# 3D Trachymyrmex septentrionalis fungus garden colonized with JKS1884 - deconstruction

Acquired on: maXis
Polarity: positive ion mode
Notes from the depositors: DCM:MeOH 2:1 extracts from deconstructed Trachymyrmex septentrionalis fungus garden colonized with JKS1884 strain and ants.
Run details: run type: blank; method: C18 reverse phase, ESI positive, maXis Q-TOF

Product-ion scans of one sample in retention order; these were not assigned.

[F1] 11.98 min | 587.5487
**major, >25%** 587.5498
**moderate, 5-25%** 166.0452,219.0586,284.3394,356.3739,572.6003,584.5602
**minor, <5%** 297.3318,495.1363,585.6479

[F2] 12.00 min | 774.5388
**major, >25%** 167.9806,774.5432
**moderate, 5-25%** 184.0720,185.0849,185.9889,202.0261,224.0091
**minor, <5%** 118.9637,201.1631,370.3499,427.2495,490.3384,504.2586,709.5735,731.4792,732.4953,735.4829,772.5141

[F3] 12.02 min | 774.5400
**major, >25%** 167.9779,774.5356
**moderate, 5-25%** 184.0733,185.9901
**minor, <5%** 135.1175,173.1266,176.9730,185.0829,210.0413,277.1364,326.2227,330.9421,429.2642,473.4288,494.2641,495.0515,733.5051,772.5397

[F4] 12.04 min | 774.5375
**major, >25%** 167.9792,774.5359
**moderate, 5-25%** 184.0711,185.9920,772.5145
**minor, <5%** 110.9512,120.9666,124.9374,164.0104,195.0992,325.2043,335.1601,429.2769,497.3804,729.4838,731.5004,732.4847,772.4839

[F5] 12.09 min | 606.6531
**major, >25%** 606.6539
**moderate, 5-25%** 267.2643,296.3295,323.3258,352.3916,356.3857,590.6647
**minor, <5%** 95.0864,123.0465,185.8854,282.3145,284.3314,324.3244,328.3548,340.3907,370.3927,591.6666,604.6485

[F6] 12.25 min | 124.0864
**major, >25%** 124.0888
**moderate, 5-25%** 97.0789,106.0625,107.0622,121.0878,122.0954

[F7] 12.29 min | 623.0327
**major, >25%** 393.9701,475.9913,477.9890,540.0070,558.0195,623.0319
**moderate, 5-25%** 216.9242,226.9468,274.9289,289.9431,329.9634,331.9567,351.9572,395.9645,413.9796,415.9702,455.9885,541.0083

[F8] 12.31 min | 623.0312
**major, >25%** 477.9899,540.0065,558.0185,623.0338
**moderate, 5-25%** 291.9381,331.9536,351.9583,353.9520,393.9716,413.9760,415.9691,455.9874,457.9822,475.9933,541.0118
**minor, <5%** 290.9282,371.9659,559.0215

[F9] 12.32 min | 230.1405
**major, >25%** 107.0594,124.0861,148.0862,149.0836,230.1386
**moderate, 5-25%** 108.0634,172.0649,172.0842,189.1131
**minor, <5%** 108.0465,118.9630,119.9654,131.0625,150.0856,191.0816,200.1192,203.0990,213.1143

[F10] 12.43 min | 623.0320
**major, >25%** 393.9684,477.9882,540.0056,558.0161,623.0328
**moderate, 5-25%** 289.9417,290.9271,291.9372,331.9542,351.9608,373.9618,395.9640,413.9770,415.9720,455.9874,457.9810,475.9921,541.0096

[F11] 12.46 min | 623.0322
**major, >25%** 477.9889,540.0051,558.0157,623.0309
**moderate, 5-25%** 289.9427,331.9539,351.9603,393.9703,413.9766,415.9704,455.9866,475.9940,541.0086
**minor, <5%** 269.9346,352.9431,353.9542,395.9651,457.9826

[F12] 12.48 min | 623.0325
**major, >25%** 477.9893,540.0062,558.0166,623.0323
**moderate, 5-25%** 289.9428,331.9537,351.9592,393.9691,413.9753,415.9714,455.9861,457.9823,475.9939,478.9904,541.0100
**minor, <5%** 287.9473,353.9540,559.0197

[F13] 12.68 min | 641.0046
**major, >25%** 602.0282,622.0328
**moderate, 5-25%** 182.9691,219.9261,353.9621,356.0001,428.8606,444.4760,474.7552,514.2242,540.0005,582.0267,585.8430,603.0340,626.3755,627.8638,632.5283,641.0085

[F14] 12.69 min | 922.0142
**major, >25%** 922.0059
**moderate, 5-25%** 174.9684,284.9260,301.1371,509.4219,513.3428,569.4647,580.0778,622.0352,697.9569,705.9891,727.0326
**minor, <5%** 133.9921,409.7801,423.8908,789.9813,797.5004,916.6622

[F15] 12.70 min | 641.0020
**major, >25%** 602.0231,603.0242,622.0206
**moderate, 5-25%** 125.9885,267.0028,269.9429,282.9006,347.9037,360.9013,433.8824,455.9913,476.7772,505.3726,511.7653,520.0032,539.9965,544.1083,641.0049

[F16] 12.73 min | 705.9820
**major, >25%** 602.0286,622.0316,644.0088,705.9843
**moderate, 5-25%** 150.0898,195.0198,250.9412,297.1274,300.9962,508.8205,540.0078,566.1210,571.7691,583.0213,601.9747,621.9887,623.0269,645.0136

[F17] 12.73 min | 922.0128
**major, >25%** 922.0142
**moderate, 5-25%** 252.9335,622.0282,623.0292,852.2374
**minor, <5%** 105.0251,294.9139,330.9253,452.9291,656.1046,660.3105,702.7354,708.0144,724.0229,729.1286,811.8483,906.4702,912.5287

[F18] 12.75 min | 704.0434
**major, >25%** 644.0143
**moderate, 5-25%** 266.9125,331.2061,372.0003,407.9014,468.3097,482.4021,539.1349,540.0004,571.9717,602.0188,603.0411,618.9249,622.0327,634.9149,645.0115,685.9815,696.9612

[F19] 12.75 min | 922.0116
**major, >25%** 622.0310,922.0092
**moderate, 5-25%** 101.0593,262.9160,290.8954,345.0087,475.9853,529.3962,640.3121,705.9868,769.7717,861.5623,910.2770
**minor, <5%** 282.9406,509.7393,527.8841

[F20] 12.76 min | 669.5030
**major, >25%** 602.0279,622.0286
**moderate, 5-25%** 540.0114,623.0406,624.0407,641.0023
**minor, <5%** 398.9108,603.0156

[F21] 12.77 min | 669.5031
**major, >25%** 622.0269
**moderate, 5-25%** 359.0272,540.0109,602.0221,623.0378
**minor, <5%** 624.0447,641.0162

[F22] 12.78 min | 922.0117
**major, >25%** 622.0330,922.0154
**moderate, 5-25%** 214.9168,250.9376,284.9425,301.1388,305.1390,466.3275,706.0014,728.3604,801.7738
**minor, <5%** 772.3162

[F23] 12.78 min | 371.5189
**major, >25%** 138.9863,228.9717,259.9623,273.8639,276.9974,286.9543,319.9963,359.2469

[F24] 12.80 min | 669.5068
**major, >25%** 622.0283
**moderate, 5-25%** 539.9973,602.0233,603.0318,621.9617,623.0320,641.0074
**minor, <5%** 582.0118,607.3558

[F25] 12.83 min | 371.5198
**major, >25%** 136.9964,144.0288,243.9382,245.9407,247.9294,266.9302,280.9796,316.9517,329.9587,331.9570,351.9640,353.9579,355.9502,359.2480

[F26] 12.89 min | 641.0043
**major, >25%** 602.0231
**moderate, 5-25%** 293.9461,455.9844,538.0071,540.0192,582.0080,603.0189,622.0307,637.9716,641.0132
**minor, <5%** 157.0006,384.9676,477.9896,483.8053,506.1009,512.8198,519.9415,542.2415

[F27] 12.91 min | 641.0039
**major, >25%** 602.0236
**moderate, 5-25%** 455.9869,518.0022,542.0035,582.0084,603.0250,622.0355,641.0127
**minor, <5%** 227.1361,540.0126,548.9269,604.0300

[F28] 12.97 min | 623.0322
**major, >25%** 477.9897,540.0060,558.0157,623.0319
**moderate, 5-25%** 287.9473,289.9421,331.9529,351.9595,353.9558,393.9696,413.9760,415.9703,455.9859,457.9818,475.9939,541.0094
**minor, <5%** 329.9572,478.9864

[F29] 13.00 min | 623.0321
**major, >25%** 477.9885,540.0058,558.0172,623.0320
**moderate, 5-25%** 289.9431,291.9357,331.9533,351.9586,353.9532,393.9694,413.9764,415.9707,455.9861,457.9815,475.9933,478.9872,541.0075
**minor, <5%** 269.9370

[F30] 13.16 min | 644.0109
**major, >25%** 602.0253,644.0067
**moderate, 5-25%** 266.9312,266.9964,371.9567,373.9644,439.8369,455.9884,477.9924,501.9899,518.0024,540.0104,541.9989,582.0133,617.9658,619.9637,622.0527,637.9719
